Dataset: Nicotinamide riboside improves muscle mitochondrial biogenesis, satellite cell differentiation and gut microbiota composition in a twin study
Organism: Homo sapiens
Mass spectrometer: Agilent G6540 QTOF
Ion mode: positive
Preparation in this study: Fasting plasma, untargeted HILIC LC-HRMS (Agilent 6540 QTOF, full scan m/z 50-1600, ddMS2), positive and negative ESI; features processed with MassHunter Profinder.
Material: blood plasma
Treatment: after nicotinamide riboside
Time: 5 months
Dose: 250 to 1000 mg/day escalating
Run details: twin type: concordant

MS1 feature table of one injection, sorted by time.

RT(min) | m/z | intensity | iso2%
0.99 | 837.610 | 4.6e2 | -
0.99 | 790.577 | 4.3e2 | -
1.00 | 212.142 | 1.2e3 | -
1.00 | 428.337 | 1.2e3 | -
1.00 | 600.468 | 1.2e3 | -
1.00 | 410.291 | 9.6e2 | -
1.00 | 156.111 | 4.8e2 | -
1.00 | 372.276 | 4.4e2 | -
1.00 | 796.601 | 4.4e2 | -
1.01 | 745.618 | 1.7e3 | -
1.01 | 240.232 | 1.1e3 | -
1.01 | 331.238 | 9.5e2 | -
1.01 | 615.487 | 7.2e2 | -
1.01 | 185.168 | 4.2e2 | -
1.02 | 288.290 | 1.7e3 | -
1.02 | 723.541 | 1.4e3 | -
1.02 | 100.112 | 1.2e3 | -
1.02 | 828.438 | 5.1e2 | -
1.02 | 649.526 | 4.8e2 | -
1.02 | 422.346 | 4.7e2 | -
1.02 | 347.315 | 4.6e2 | -
1.03 | 741.529 | 2.1e3 | 21
1.03 | 213.196 | 4.9e2 | -
1.03 | 1434.163 | 4.9e2 | -
1.03 | 454.367 | 4.7e2 | -
1.03 | 1462.134 | 4.3e2 | -
1.03 | 830.434 | 3.8e2 | -
1.04 | 1404.121 | 2.1e3 | -
1.04 | 274.201 | 1.9e3 | -
1.04 | 699.544 | 1.6e3 | -
1.04 | 384.274 | 1.5e3 | -
1.04 | 125.000 | 8.7e2 | -
1.05 | 779.533 | 7.1e2 | -
1.05 | 102.066 | 5.5e2 | -
1.06 | 739.514 | 1.5e3 | -
1.06 | 1378.106 | 1.2e3 | -
1.06 | 666.432 | 1.2e3 | -
1.06 | 707.586 | 8.7e2 | -
1.06 | 356.193 | 7.1e2 | -
1.06 | 792.460 | 6.7e2 | -
1.06 | 1403.104 | 6.2e2 | -
1.06 | 227.127 | 6.0e2 | -
1.06 | 793.460 | 5.9e2 | -
1.06 | 150.127 | 5.3e2 | -
1.06 | 802.494 | 4.9e2 | -
1.07 | 418.208 | 1.4e3 | -
1.07 | 1376.099 | 8.1e2 | -
1.07 | 391.339 | 7.3e2 | -
1.07 | 394.208 | 6.7e2 | -
1.07 | 130.122 | 5.3e2 | -
1.07 | 803.658 | 4.0e2 | -
1.07 | 126.110 | 3.7e2 | -
1.08 | 687.545 | 2.1e3 | -
1.08 | 333.145 | 1.1e3 | -
1.08 | 248.168 | 9.8e2 | -
1.08 | 382.259 | 9.6e2 | -
1.08 | 74.059 | 5.7e2 | -
1.08 | 757.563 | 5.4e2 | -
1.08 | 708.495 | 5.0e2 | -
1.08 | 562.424 | 4.8e2 | -
1.08 | 454.377 | 3.9e2 | -
1.09 | 402.211 | 9.8e2 | -
1.09 | 156.114 | 7.2e2 | -
1.09 | 573.853 | 5.4e2 | -
1.09 | 829.679 | 5.1e2 | -
1.09 | 195.149 | 4.7e2 | -
1.09 | 153.100 | 3.9e2 | -
1.10 | 370.249 | 1.4e3 | -
1.10 | 697.526 | 1.4e3 | -
1.10 | 336.317 | 9.0e2 | -
1.10 | 585.271 | 8.7e2 | -
1.10 | 713.502 | 7.5e2 | -
1.10 | 372.272 | 6.4e2 | -
1.11 | 672.525 | 7.0e2 | -
1.11 | 695.511 | 5.4e2 | -
1.11 | 408.327 | 4.8e2 | -
1.11 | 131.161 | 4.5e2 | -
1.11 | 728.584 | 4.3e2 | -
1.11 | 256.173 | 4.2e2 | -
1.11 | 133.076 | 3.9e2 | -
1.11 | 827.667 | 3.8e2 | -
1.12 | 488.276 | 1.1e3 | -
1.12 | 472.303 | 1.0e3 | -
1.12 | 330.227 | 1.0e3 | -
1.12 | 143.122 | 1.0e3 | -
1.12 | 489.279 | 6.6e2 | -
1.12 | 498.399 | 5.7e2 | -
1.12 | 391.343 | 5.7e2 | -
1.12 | 768.589 | 5.6e2 | -
1.12 | 480.213 | 4.5e2 | -
1.13 | 276.194 | 7.9e2 | -
1.13 | 659.512 | 6.3e2 | -
1.13 | 301.120 | 5.7e2 | -
1.13 | 408.333 | 5.2e2 | -
1.13 | 141.102 | 4.5e2 | -
1.13 | 226.122 | 3.9e2 | -
1.14 | 364.341 | 2.0e3 | -
1.14 | 210.160 | 9.2e2 | -
1.14 | 588.364 | 8.2e2 | -
1.14 | 164.104 | 6.8e2 | -
1.14 | 434.782 | 6.4e2 | -
1.14 | 688.523 | 4.2e2 | -
1.15 | 645.498 | 2.2e3 | -
1.15 | 194.118 | 1.5e3 | -
1.15 | 513.817 | 5.2e2 | -
1.15 | 195.185 | 5.1e2 | -
1.15 | 185.166 | 4.6e2 | -
1.15 | 159.157 | 3.7e2 | -
1.16 | 272.186 | 1.8e3 | -
1.16 | 626.303 | 9.6e2 | -
1.16 | 174.149 | 8.5e2 | -
1.16 | 297.255 | 8.1e2 | -
1.16 | 707.490 | 8.0e2 | -
1.16 | 262.253 | 6.5e2 | -
1.16 | 633.498 | 6.3e2 | -
1.16 | 208.136 | 4.5e2 | -
1.16 | 90.935 | 4.0e2 | -
1.17 | 346.259 | 6.3e2 | -
1.17 | 396.355 | 5.8e2 | -
1.17 | 242.222 | 5.1e2 | -
1.17 | 272.232 | 4.7e2 | -
1.18 | 572.370 | 1.2e3 | -
1.18 | 100.075 | 1.2e3 | -
1.18 | 122.055 | 7.7e2 | -
1.18 | 64.015 | 7.6e2 | -
1.18 | 289.292 | 6.8e2 | -
1.18 | 116.106 | 6.4e2 | -
1.18 | 358.095 | 5.9e2 | -
1.18 | 294.250 | 5.4e2 | -
1.18 | 243.208 | 4.8e2 | -
1.18 | 155.118 | 4.5e2 | -
1.18 | 128.106 | 4.3e2 | -
1.19 | 619.482 | 1.9e3 | -
1.19 | 439.382 | 1.6e3 | -
1.19 | 302.196 | 1.1e3 | -
1.19 | 276.197 | 1.1e3 | -
1.19 | 100.112 | 9.0e2 | -
1.19 | 676.288 | 8.4e2 | -
1.19 | 428.382 | 7.3e2 | -
1.19 | 351.329 | 7.3e2 | -
1.19 | 608.466 | 6.9e2 | -
1.19 | 322.283 | 6.9e2 | -
1.19 | 356.245 | 4.4e2 | -
1.20 | 606.450 | 1.0e3 | -
1.20 | 243.135 | 8.7e2 | -
1.20 | 322.286 | 7.2e2 | -
1.20 | 582.296 | 6.8e2 | -
1.20 | 111.091 | 4.6e2 | -
1.21 | 566.322 | 1.4e3 | -
1.21 | 337.140 | 1.0e3 | -
1.21 | 538.385 | 9.0e2 | -
1.21 | 299.139 | 8.4e2 | -
1.21 | 312.158 | 6.8e2 | -
1.21 | 162.076 | 6.4e2 | -
1.21 | 328.213 | 4.4e2 | -
1.22 | 562.326 | 2.0e3 | -
1.22 | 595.349 | 1.9e3 | -
1.22 | 1068.706 | 1.4e3 | -
1.22 | 620.495 | 7.6e2 | -
1.22 | 732.341 | 6.0e2 | -
1.22 | 617.469 | 5.2e2 | -
1.22 | 602.348 | 4.3e2 | -
1.22 | 172.132 | 4.1e2 | -
1.22 | 528.424 | 4.1e2 | -
1.23 | 1003.706 | 1.7e3 | -
1.23 | 336.319 | 1.1e3 | -
1.23 | 504.343 | 9.6e2 | -
1.23 | 580.427 | 7.8e2 | -
1.23 | 615.256 | 5.5e2 | -
1.23 | 618.477 | 5.4e2 | -
1.23 | 142.096 | 5.2e2 | -
1.23 | 365.347 | 5.0e2 | -
1.23 | 309.299 | 4.7e2 | -
1.23 | 214.181 | 4.7e2 | -
1.23 | 665.460 | 4.6e2 | -
1.23 | 812.610 | 4.5e2 | -
1.23 | 340.348 | 4.3e2 | -
1.23 | 410.346 | 3.9e2 | -
1.24 | 560.308 | 2.1e3 | -
1.24 | 1001.690 | 1.8e3 | -
1.24 | 227.174 | 1.7e3 | -
1.24 | 578.415 | 1.2e3 | -
1.24 | 199.129 | 7.1e2 | -
1.24 | 621.272 | 6.9e2 | -
1.24 | 565.568 | 5.5e2 | -
1.24 | 178.159 | 4.8e2 | -
1.24 | 591.452 | 4.2e2 | -
1.24 | 184.144 | 3.9e2 | -
1.24 | 382.379 | 3.8e2 | -
1.25 | 591.317 | 1.7e3 | -
1.25 | 594.483 | 1.2e3 | -
1.25 | 719.568 | 1.1e3 | -
1.25 | 229.198 | 7.6e2 | -
1.25 | 116.107 | 6.6e2 | -
1.25 | 156.111 | 5.0e2 | -
1.26 | 593.336 | 1.5e3 | -
1.26 | 258.170 | 1.5e3 | -
1.26 | 999.678 | 9.7e2 | -
1.26 | 372.348 | 6.4e2 | -
1.26 | 293.188 | 5.7e2 | -
